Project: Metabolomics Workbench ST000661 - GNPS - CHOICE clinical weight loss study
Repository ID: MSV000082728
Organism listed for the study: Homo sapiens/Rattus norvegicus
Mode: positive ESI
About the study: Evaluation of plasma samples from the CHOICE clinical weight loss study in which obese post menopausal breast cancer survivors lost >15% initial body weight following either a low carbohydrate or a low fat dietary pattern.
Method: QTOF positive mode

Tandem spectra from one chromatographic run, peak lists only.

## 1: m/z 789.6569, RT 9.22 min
**top, over 50%** 533.4178,789.6569,507.4017
**high, 20 to 50%** 577.5180
**mid, 5 to 20%** 184.0733,771.6402
**low, up to 5%** 575.5032,604.5394,467.4024,505.3949,265.2498,477.3915,466.3996,772.6589,489.3796,743.5741,579.5266,532.4112,492.4066,185.0751,149.1329,772.6267,490.3818,506.3963,186.0763,83.0893,548.4771

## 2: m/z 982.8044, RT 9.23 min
**top, over 50%** 982.8041
**high, 20 to 50%** 601.5168,931.7737,947.7675
**mid, 5 to 20%** 665.5128,929.7534,964.7965,649.5155
**low, up to 5%** 667.5341,653.5514,651.5303,847.6823,615.5006,339.2892,603.5267,567.4410,647.5020,629.5422,643.5266,277.2145,565.4203,337.2748,599.4998,313.2515,329.2476,613.4797,293.2256,683.5182

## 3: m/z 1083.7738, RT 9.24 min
**top, over 50%** 195.0363,1083.7765
**high, 20 to 50%** 1065.7698
**mid, 5 to 20%** 116.9688
**low, up to 5%** 995.6621,1049.7731,152.9904,601.5170,937.7510,615.4859

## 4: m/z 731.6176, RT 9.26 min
**top, over 50%** 731.6160
**mid, 5 to 20%** 713.6060,475.3773,401.3408
**low, up to 5%** 264.2710,313.2761,265.2717,503.4990,502.4919,419.3466,457.3510,333.1700,184.0751,383.3324,277.2185,475.4669,695.6019,389.2081,493.3840,123.1212,273.2775

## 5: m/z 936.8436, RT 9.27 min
**top, over 50%** 901.7654,885.7689,919.7322,617.5060,606.5450,605.5413
**high, 20 to 50%** 618.5077,619.5131,607.5479,883.7588,615.4940,601.5134,616.4987,918.7909,604.5353
**mid, 5 to 20%** 599.5001,603.5206,639.4968,602.5146,848.6414,918.7245,623.5026,600.5010,589.4796,635.5162,663.4933,277.2164,900.7667

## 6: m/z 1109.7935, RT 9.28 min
**top, over 50%** 1109.7906,195.0363
**high, 20 to 50%** 1091.7820
**mid, 5 to 20%** 116.9691
**low, up to 5%** 969.6730,1091.8438,1073.7891

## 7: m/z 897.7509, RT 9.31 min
**top, over 50%** 897.7514
**high, 20 to 50%** 615.4975,879.7420,603.5341,613.4822
**mid, 5 to 20%** 617.5123
**low, up to 5%** 277.2175,757.6341,601.5188,797.6657,894.8998,595.4707,631.4943,773.6273,641.5115,475.3786,597.4863,759.6482,339.2912,477.3947,557.4564,493.3879,577.5188,745.6304,541.4616,559.4707,725.6411,539.4465

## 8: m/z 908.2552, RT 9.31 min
**top, over 50%** 908.2579
**mid, 5 to 20%** 429.0902,431.0888,355.0704,430.0884,357.0693
**low, up to 5%** 356.0730,341.0195,281.0523,897.7474,221.0856,615.4946,577.5189,603.5350,343.0150,342.0207,617.5161,613.4819,578.5189,601.5204,879.7370,616.5022,282.0523,872.7316,856.7493,207.0340,283.0501,267.0011

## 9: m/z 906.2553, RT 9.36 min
**top, over 50%** 906.2585
**high, 20 to 50%** 429.0903,881.7597,355.0710
**mid, 5 to 20%** 552.5089,341.0215,870.7418,578.5276,599.5059,632.5001,525.4663,281.0539,870.7700,576.5034,577.5170,863.7571,606.4720,339.2913
**low, up to 5%** 604.5319,590.5140,597.4879,551.5153,551.4916,888.7456,605.5080,603.5467,221.0840,617.5262

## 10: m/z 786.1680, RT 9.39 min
**top, over 50%** 264.2699
**high, 20 to 50%** 500.4874,262.2530,502.5060,280.2646
**mid, 5 to 20%** 184.0724,504.5012,599.4974,265.2787,782.5452,782.7269,266.2802,265.2710,263.2626
**low, up to 5%** 783.2458,306.2873,523.4803,439.3745,256.2878

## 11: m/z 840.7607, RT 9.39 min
**top, over 50%** 551.5026,549.4868,840.7538
**mid, 5 to 20%** 823.7371,567.4905,805.7253,566.4851
**low, up to 5%** 313.2740,595.5207,823.6743,521.4550,655.5628,552.5041,594.5175,518.4287,525.4799,524.4724,553.5084,523.4689,565.4809,577.5124,519.4321

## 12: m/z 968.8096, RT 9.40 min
**top, over 50%** 968.8085
**mid, 5 to 20%** 920.7351,933.7893,607.5665,495.4040,601.5198
**low, up to 5%** 603.5349,651.5327,951.7869,605.5524,653.5455,541.4040,555.4218,602.5309,842.7123,591.5406,688.5754,507.4060,341.3066,467.3758,615.5261,908.7390,667.5251,915.7726,868.7446,933.7469,856.7396,604.5357

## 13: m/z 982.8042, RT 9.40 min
**top, over 50%** 982.8029
**high, 20 to 50%** 603.5309
**mid, 5 to 20%** 931.7759,947.7626
**low, up to 5%** 964.7936,665.5102,601.5173,629.5482,929.7538,649.5189,667.5266,663.4982,651.5306,311.2454,683.5215,922.7584,647.5113,605.5397,653.5466,617.5312,327.2345,309.2236,463.3687,339.2878,615.4980,847.6840,947.8061,627.5302

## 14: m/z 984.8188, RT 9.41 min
**top, over 50%** 984.8170
**high, 20 to 50%** 933.7859,949.7792
**mid, 5 to 20%** 603.5340,931.7711,655.5620,966.8107,667.5277,665.5123
**low, up to 5%** 849.6886,617.5122,651.5337,601.5172,604.5363,649.5132,653.5471,615.5015,605.5303,866.7325,339.2915,567.4362,341.3092,809.6616,639.5034,605.5574,575.5009,629.5487,277.2155

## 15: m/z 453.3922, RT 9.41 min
**top, over 50%** 453.3931
**high, 20 to 50%** 259.0661
**mid, 5 to 20%** 123.1191,81.0720,217.0199,95.0868
**low, up to 5%** 71.0893,259.0858,85.1038,57.0749,195.0327,197.0843,259.1634,155.1396,137.1373,109.1024,67.0557,141.0961,55.0560,95.1035,83.0910,69.0754,69.0825,169.1597,116.9680

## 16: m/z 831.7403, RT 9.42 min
**top, over 50%** 831.7388
**high, 20 to 50%** 575.5019
**mid, 5 to 20%** 577.5153,549.4857,813.7307,551.5022
**low, up to 5%** 814.6581,313.2749,339.2888,579.5262,501.4629,264.2707,533.4138,813.6126,771.6212,604.5355,237.2207,529.3896,561.4856,796.6600,581.5499,263.2377,576.4916,537.4962,534.4189,265.2537,530.3909,547.4703

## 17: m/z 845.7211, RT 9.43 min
**top, over 50%** 589.4813,845.7195
**high, 20 to 50%** 551.5021,277.2168
**low, up to 5%** 617.5128,561.4490,549.4848,591.4998,563.4623,151.1127,351.2523,313.2736,721.5952,259.2068,587.6259,577.5191

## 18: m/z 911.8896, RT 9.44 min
**top, over 50%** 581.5385,876.7574,893.7747,619.5174,591.4860,860.7606,620.5198,582.5402,580.5355,592.4899,579.5293
**high, 20 to 50%** 590.4822,858.7484,618.5154,575.4949,603.5236,629.5104,617.5443,601.5172,576.4985,615.4957,277.2159,589.4808,604.5290,573.4857
**mid, 5 to 20%** 574.4924,631.5273,278.2198

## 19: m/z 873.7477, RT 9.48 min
**top, over 50%** 873.7499,617.5126,579.5333,589.4818
**mid, 5 to 20%** 855.7408,277.2172,591.4930,577.5154,616.5004,590.4854
**low, up to 5%** 259.2065,578.5219,599.5023,749.6263,615.4990,278.2198,575.5019,571.4717,593.5088,333.2424,505.3902,533.4197,313.2738,341.3068,279.2294,619.5252,241.1963,239.2377

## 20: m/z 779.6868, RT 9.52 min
**top, over 50%** 575.5009,547.4698,779.6826,519.4390,467.4089,491.4086
**high, 20 to 50%** 465.3941,493.4248,603.5338,521.4547
**mid, 5 to 20%** 263.2379,59.0654,265.2543,155.1439,552.5139,183.1730,762.6435,744.6207,313.2756
**low, up to 5%** 580.5419,481.4110,211.2079,245.2268,123.1193,494.3925,577.5131,549.5005,237.2217

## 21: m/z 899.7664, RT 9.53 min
**top, over 50%** 899.7648
**high, 20 to 50%** 615.4970,605.5487,617.5117
**mid, 5 to 20%** 881.7558,277.2170
**low, up to 5%** 616.4990,603.5316,619.5205,597.4869,759.6468,775.6390,643.5251,577.5159,604.5361,614.4866,341.3048,896.9158,559.4692,799.6771,475.3773,541.4619,259.2055,591.4995,633.5090,477.3934,495.4037,589.4833

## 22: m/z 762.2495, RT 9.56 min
**top, over 50%** 264.2671
**high, 20 to 50%** 467.4077,575.5063,502.4889,265.2689
**mid, 5 to 20%** 505.5045,504.5053,184.0758,280.2593,491.4033,266.2873,266.2739,506.4898,503.5100,491.4225
**low, up to 5%** 264.3115,502.4997,577.5165,523.4760,124.9984,184.0919,503.4926,265.2916

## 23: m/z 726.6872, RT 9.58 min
**top, over 50%** 453.3936,467.4095,537.4867,481.4247
**high, 20 to 50%** 509.4552,523.4701
**mid, 5 to 20%** 551.5023,439.3784,495.4404,565.5190
**low, up to 5%** 425.3647,239.2381,211.2061,724.3574,593.5462,95.0878,225.2219,123.1180,155.1445,71.0902

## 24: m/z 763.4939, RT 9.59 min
**top, over 50%** 491.4106,575.5035,467.4077
**high, 20 to 50%** 603.5313,184.0746
**mid, 5 to 20%** 465.3912,519.4304,489.8495,763.4877,263.2459,467.4395,547.4797
**low, up to 5%** 578.5162,631.5233,245.2264

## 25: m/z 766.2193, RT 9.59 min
**top, over 50%** 576.5046,492.4117,468.4112,467.4062
**high, 20 to 50%** 491.4082,575.4982
**mid, 5 to 20%** 604.5336,466.3958,578.5218,548.4733,465.3930,520.4407,464.3795,577.5128,463.3761,493.4198,494.4259
**low, up to 5%** 547.4670,603.5311,519.4411,263.2375,748.6434,155.1439,264.2412,550.4861,469.4138,764.6639,95.0880

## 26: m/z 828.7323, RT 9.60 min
**top, over 50%** 531.4396,533.4547,811.6769
**high, 20 to 50%** 599.5033,597.4866
**mid, 5 to 20%** 505.4237,625.5177,547.4694,571.4740,507.4373,559.4677,793.6648,557.4561,585.4894,337.2726,261.2224,611.4957,548.5408,601.5164,811.7187
**low, up to 5%** 243.2066,545.4559,519.4341,263.2363,583.4758,529.4204,479.4051,587.5095

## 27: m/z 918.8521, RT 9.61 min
**top, over 50%** 619.5215,618.5152,605.5415,617.5096
**high, 20 to 50%** 901.7722,603.5302,883.7701,604.5359,621.5361
**mid, 5 to 20%** 601.5155,620.5303,616.4983,599.5002,602.5212,645.5394,577.5170,615.4963
**low, up to 5%** 579.5239,575.5010,578.5191,865.7606,279.2321,900.7671,261.2211,591.4948,339.2896,280.2359,647.5608

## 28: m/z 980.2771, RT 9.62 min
**top, over 50%** 980.2747
**mid, 5 to 20%** 429.0871,503.1063,355.0691,281.0519,341.0177
**low, up to 5%** 221.0850,415.0369,963.2462,295.1036,207.0317,369.1231,147.0666,266.9998,326.9650,489.0565,299.0632,400.9843,725.1597,359.0272,577.1181

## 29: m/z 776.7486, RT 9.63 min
**top, over 50%** 758.7368
**high, 20 to 50%** 587.5009,479.4074,491.4113,264.2701,502.4968
**mid, 5 to 20%** 503.4097,575.5035,519.4461,509.4670,601.5165
**low, up to 5%** 547.4665,477.4019,589.5146,603.5399,758.6611,563.5027,505.4279,263.2382,531.4363,280.2615,604.5336,492.4103,520.4999,537.4774,549.4898,520.4394,517.4288

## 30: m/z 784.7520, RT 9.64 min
**top, over 50%** 784.7523
**high, 20 to 50%** 264.2697
**mid, 5 to 20%** 502.4976,262.2539
**low, up to 5%** 500.4818,528.5147,280.2648,184.0737,782.2659,481.4185,561.4887,256.2671

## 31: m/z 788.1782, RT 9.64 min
**top, over 50%** 264.2689
**high, 20 to 50%** 502.4953,265.2706
**mid, 5 to 20%** 184.0740,264.2923,262.2610,502.5208,283.2775
**low, up to 5%** 266.2733,784.6610,184.0866,280.2592,149.1317,528.5156,266.2848

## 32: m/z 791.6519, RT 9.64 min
**top, over 50%** 602.5212,494.4281,492.4130,493.4248,518.4278,576.5056
**high, 20 to 50%** 491.4099,574.4901,601.5177,774.6658,517.4244,520.4432
**mid, 5 to 20%** 575.5018,604.5364,546.4592,496.4443,573.4854,519.4406,548.4744,495.4400,490.3950,545.4538,603.5333,756.6528,263.2378
**low, up to 5%** 789.1808,547.4693,522.4572

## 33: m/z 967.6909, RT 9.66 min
**top, over 50%** 195.0378,879.7013,949.7713
**high, 20 to 50%** 618.5153,668.5267,950.7815,654.5496,932.7815,948.7696,604.5305,617.5124,797.6621,950.8229
**mid, 5 to 20%** 652.5458,653.5406,964.7382,619.5574,851.6818,667.5291,648.5251,602.5234,879.7484,603.5468,599.4960,666.5142,949.8116,651.5366,645.4872

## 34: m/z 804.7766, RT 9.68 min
**top, over 50%** 507.4409,533.4569
**high, 20 to 50%** 601.5190,505.4248,573.4874,561.4864,545.4563,522.5236,786.7641
**mid, 5 to 20%** 787.6786,519.4410,587.5024,547.4699
**low, up to 5%** 263.2387,491.4068,615.5373,540.5352,589.5222,559.4708,517.4230,548.5426,504.5141,575.5006,802.1570,245.2273,284.2972,599.6182,121.1023

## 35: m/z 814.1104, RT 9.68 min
**top, over 50%** 507.4403,522.5269,601.5178,184.0756,573.4873,265.2693,561.4843
**high, 20 to 50%** 533.4539,545.4487,505.4245,263.2556,519.4312,504.5308,530.5235,264.2656,531.5442,262.2534
**mid, 5 to 20%** 533.4338,531.4417,264.2950,453.3768,573.5156,547.4673,507.4865,109.1026,532.5388,121.1113,265.2912

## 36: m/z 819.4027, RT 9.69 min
**top, over 50%** 521.4469,520.4440,601.5065
**high, 20 to 50%** 801.6867,600.5049,519.4378,602.5151
**mid, 5 to 20%** 522.4498,802.6877,518.4260,599.5087,603.5249,523.4611,547.4669,572.4768,573.4767,546.4595,575.4962,549.4718,783.6742,548.4744
**low, up to 5%** 604.5398,817.7119,263.2397,494.4285,576.4943,264.2406,338.2854

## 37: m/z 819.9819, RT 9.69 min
**top, over 50%** 521.4476,522.4510,602.5132,520.4432,802.6890,601.5093
**high, 20 to 50%** 519.4366,600.5062
**mid, 5 to 20%** 604.5270,523.4617,603.5229,518.4258,548.4684,524.4666,574.4831,784.6795,547.4651,573.4783,546.4586
**low, up to 5%** 576.4998,575.4935,549.4777,550.4815,599.5022,264.2412,535.4329,263.2374,817.1077

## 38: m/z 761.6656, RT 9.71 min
**top, over 50%** 761.6572,467.4086,495.4383
**high, 20 to 50%** 184.0734,523.4703,481.4259
**mid, 5 to 20%** 551.4988,519.4264,743.6495,561.4929,505.4275,185.0805,551.5262,743.6104,239.2364,759.2825,521.4692,547.4634,211.2040
**low, up to 5%** 277.2174,759.1675,467.3689,523.4984,575.4921,137.1309,257.2217,505.3492,600.5184

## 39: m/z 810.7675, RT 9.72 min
**top, over 50%** 551.5016,810.7593
**high, 20 to 50%** 184.0732
**mid, 5 to 20%** 523.4726,264.2684,530.5275,579.5308
**low, up to 5%** 537.4482,262.2553,528.4157,528.5101,530.4225,624.5045,239.2380,793.7032

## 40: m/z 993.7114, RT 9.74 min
**top, over 50%** 993.7198,905.7159,195.0367,975.7989
**high, 20 to 50%** 873.6994
**mid, 5 to 20%** 976.7912,976.8392,116.9690,617.5014,875.7515,825.6617,904.6926,958.7563,975.8492,761.6068,740.5815
**low, up to 5%** 577.5105,783.6202,823.6569,652.5413,865.6660,824.6520,648.5097,647.5098,975.7253,630.5438,893.6912,975.6930

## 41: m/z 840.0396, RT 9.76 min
**top, over 50%** 580.5305,579.5283
**high, 20 to 50%** 578.5275
**mid, 5 to 20%** 566.4841,822.7197,821.6843,551.4946,552.5023,577.5145,550.4908,594.5154,547.4697,552.5237,607.5581,524.4688,566.5000,608.5738,565.4752,548.4792,599.4999
**low, up to 5%** 481.4179,184.0744,828.7625,774.5408,593.5071,575.4308,314.2804,762.4984

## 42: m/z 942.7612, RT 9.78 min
**top, over 50%** 601.5169
**high, 20 to 50%** 925.7817,621.4852,627.5331,597.4860,643.5267
**mid, 5 to 20%** 599.5007,907.7729,645.5447,629.5477,625.5165,615.4962,619.5281,617.5148,603.5323,623.5039,337.2742,924.7678,605.5458,339.2908,631.5627,669.5452,593.5151
**low, up to 5%** 641.5140,621.5392,671.5061,604.5375,577.5170

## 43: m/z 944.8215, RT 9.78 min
**top, over 50%** 944.8174
**high, 20 to 50%** 645.5425,195.0370
**mid, 5 to 20%** 927.7943,603.5292,601.5161,647.5561,629.5479,617.5121,602.5212
**low, up to 5%** 619.5261,631.5620,909.7848,196.0405,643.5259,633.5773,615.4957,649.5177,597.4859,599.4955,623.4915,647.5051,622.4911,627.5305,116.9694,575.4964,644.5335,671.5621

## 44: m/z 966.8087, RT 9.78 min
**top, over 50%** 966.8036
**high, 20 to 50%** 601.5180
**mid, 5 to 20%** 949.7786,772.6443,603.5292,931.7769,667.5288,651.5292
**low, up to 5%** 669.5468,602.5198,649.5215,627.5369,605.5394,771.6443,629.5463,948.7233,339.2885,337.2712,619.5343,575.4948,963.7664,217.0174,617.5163,577.5126,653.5505,625.5201,665.5325,645.5461

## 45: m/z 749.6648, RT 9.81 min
**top, over 50%** 749.6616,493.4229,577.5147
**high, 20 to 50%** 467.4037
**mid, 5 to 20%** 465.3985,495.4377,549.4868,521.4523
**low, up to 5%** 605.5508,313.2762,339.2910,747.3190,523.4705,265.2568,562.5303,361.2711,521.4822,265.2457,149.1350,83.0874,239.2410,221.2267,209.1374,732.5902,71.0921,155.1443,519.7892,491.8952

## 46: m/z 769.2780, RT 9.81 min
**top, over 50%** 495.4345,579.5256,494.4306,468.4116,469.4156
**high, 20 to 50%** 578.5172,551.4912,467.4151,523.4603,493.4214
**mid, 5 to 20%** 550.4932,496.4424,522.4589,607.5460,466.4032,751.6792,521.4597,577.5129,553.5134,525.4734,497.4440
**low, up to 5%** 524.4753,522.4749,549.4968,552.5042,580.5432,466.3877,465.3980

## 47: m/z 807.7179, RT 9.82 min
**top, over 50%** 807.7119,798.6614
**mid, 5 to 20%** 518.4217,542.4240,59.0659,790.6968,604.5430,553.4732,549.4786
**low, up to 5%** 548.4654,789.7734,534.4467,577.5068,550.4957,496.4519,617.5550,547.4630,541.4598,184.0737,265.2710,507.4329,576.4937,546.4556,264.2570,607.5562,598.4815,266.2730,264.2671

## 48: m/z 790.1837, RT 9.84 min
**top, over 50%** 265.2745,772.7599
**high, 20 to 50%** 264.2744,575.5150,266.2739,184.0722
**mid, 5 to 20%** 257.2654,495.4436

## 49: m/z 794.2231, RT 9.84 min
**top, over 50%** 576.5065,520.4445,496.4445,495.4412
**high, 20 to 50%** 519.4402,548.4750,575.5034,494.4290,604.5375
**mid, 5 to 20%** 547.4714,493.4251,522.4586,492.4131,603.5351,521.4545,550.4895,578.5192
**low, up to 5%** 263.2387,776.6799,491.4078,264.2403,549.4861,577.5163,95.0886,183.1748,81.0734,791.1887,239.2392

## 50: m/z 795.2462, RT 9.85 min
**top, over 50%** 577.5090,521.4470,520.4436,496.4431,497.4469,576.5056
**high, 20 to 50%** 495.4357,549.4780,548.4742,519.4390,605.5363,494.4278
**mid, 5 to 20%** 575.5026,493.4232,604.5386,523.4636,547.4725,522.4583,492.4119,777.6886,579.5256
**low, up to 5%** 264.2427,578.5184,263.2375,551.4921,550.4887,491.4106,265.2528

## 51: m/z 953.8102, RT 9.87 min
**top, over 50%** 953.8078
**mid, 5 to 20%** 935.7956
**low, up to 5%** 613.4785,923.7639,923.7153,659.5860,935.6868,669.5348,893.7578,671.5634,603.5338,673.5875,911.7408,607.5680,606.5610,766.6152,604.5515,936.8023,277.2215,795.6091,659.6140,682.5202,853.7173,601.5159,651.5476,627.5300,944.6506,729.5988
